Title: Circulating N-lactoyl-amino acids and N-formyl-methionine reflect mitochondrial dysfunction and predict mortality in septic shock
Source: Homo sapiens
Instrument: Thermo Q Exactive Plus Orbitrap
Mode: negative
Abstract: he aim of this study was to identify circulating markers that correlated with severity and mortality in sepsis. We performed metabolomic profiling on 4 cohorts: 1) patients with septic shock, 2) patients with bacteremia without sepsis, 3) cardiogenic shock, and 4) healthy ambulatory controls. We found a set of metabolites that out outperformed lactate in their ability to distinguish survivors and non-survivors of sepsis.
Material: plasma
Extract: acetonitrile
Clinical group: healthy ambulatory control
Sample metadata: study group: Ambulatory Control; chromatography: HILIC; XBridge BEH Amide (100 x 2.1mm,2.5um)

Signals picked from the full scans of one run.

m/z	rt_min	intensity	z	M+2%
227.129	1.47	6.5e4	-	-
271.228	1.49	8.2e5	1	-
407.169	1.49	7.6e5	-	-
291.197	1.49	3.8e5	-	-
149.134	1.49	2.9e5	-	-
265.181	1.49	2.9e5	-	-
196.025	1.49	2.3e5	-	-
148.062	1.49	2.2e5	-	-
847.561	1.49	2.1e5	1	-
257.046	1.49	1.8e5	-	-
826.598	1.49	1.5e5	-	-
849.576	1.49	1.3e5	-	-
312.255	1.49	1.2e5	-	-
421.225	1.49	1.2e5	-	-
854.590	1.49	1.0e5	-	-
245.093	1.49	8.9e4	-	-
547.438	1.49	8.3e4	-	-
826.561	1.49	7.9e4	-	-
113.036	1.49	5.8e4	-	-
243.197	1.51	1.0e6	1	-
130.931	1.51	1.0e6	-	-
236.106	1.51	7.6e5	1	-
573.453	1.51	4.4e5	-	-
132.929	1.51	4.3e5	-	-
473.349	1.51	3.3e5	1	-
473.180	1.51	3.0e5	-	-
309.171	1.51	2.6e5	-	-
173.072	1.51	2.3e5	-	-
220.147	1.51	2.1e5	-	-
473.364	1.51	1.5e5	-	-
368.281	1.51	1.2e5	-	-
140.035	1.51	1.2e5	-	-
821.545	1.51	1.2e5	-	-
578.488	1.51	1.1e5	-	-
93.512	1.51	1.0e5	-	-
571.437	1.51	1.0e5	-	-
282.208	1.51	8.5e4	-	-
774.545	1.53	9.7e5	1	25
772.529	1.53	9.0e5	1	-
790.538	1.53	7.6e5	1	-
788.523	1.53	6.9e5	1	-
720.498	1.53	6.2e5	-	-
823.562	1.53	5.9e5	1	-
445.333	1.53	5.5e5	1	-
591.464	1.53	4.7e5	1	-
147.118	1.53	4.6e5	-	-
329.176	1.53	2.3e5	-	-
204.981	1.53	2.2e5	-	-
162.020	1.53	1.7e5	-	-
402.193	1.53	1.6e5	-	-
152.986	1.53	1.5e5	-	-
567.464	1.53	1.4e5	-	-
165.067	1.53	1.3e5	-	-
447.349	1.53	1.1e5	-	-
493.391	1.53	1.1e5	-	-
237.077	1.53	1.0e5	-	-
443.317	1.53	9.5e4	-	-
148.924	1.53	7.4e4	-	-
421.333	1.53	5.3e4	-	-
738.509	1.55	9.4e5	1	-
283.109	1.55	9.3e5	1	-
844.608	1.55	8.9e5	1	16
799.562	1.55	7.1e5	1	-
605.407	1.55	4.4e5	-	-
284.223	1.55	3.5e5	-	-
814.562	1.55	2.8e5	1	-
181.124	1.55	2.2e5	-	-
825.579	1.55	2.1e5	-	-
90.734	1.55	2.0e5	-	-
519.406	1.55	1.8e5	-	-
517.390	1.55	1.7e5	1	-
135.056	1.55	1.6e5	-	-
146.926	1.55	1.6e5	-	-
197.049	1.55	1.3e5	-	-
171.012	1.55	1.2e5	-	-
521.422	1.55	1.1e5	-	-
491.375	1.55	1.0e5	-	-
589.448	1.55	9.9e4	-	-
830.592	1.55	9.5e4	-	-
545.422	1.55	8.5e4	-	-
299.150	1.55	7.2e4	-	-
417.302	1.55	5.2e4	-	-
225.125	1.57	4.5e5	-	-
279.614	1.57	4.2e5	2	-
429.301	1.57	4.1e5	-	-
740.524	1.57	3.1e5	-	-
480.161	1.57	3.1e5	-	-
467.375	1.57	1.8e5	-	-
743.544	1.57	1.4e5	-	-
219.066	1.57	1.3e5	-	-
827.596	1.57	1.2e5	-	-
123.045	1.57	9.6e4	-	-
241.156	1.57	7.7e4	-	-
565.448	1.57	7.5e4	-	-
211.025	1.59	8.0e5	1	-
155.108	1.59	6.8e5	-	-
327.218	1.59	3.2e5	-	-
227.997	1.59	3.2e5	-	-
315.254	1.59	3.1e5	-	-
223.061	1.59	2.9e5	-	-
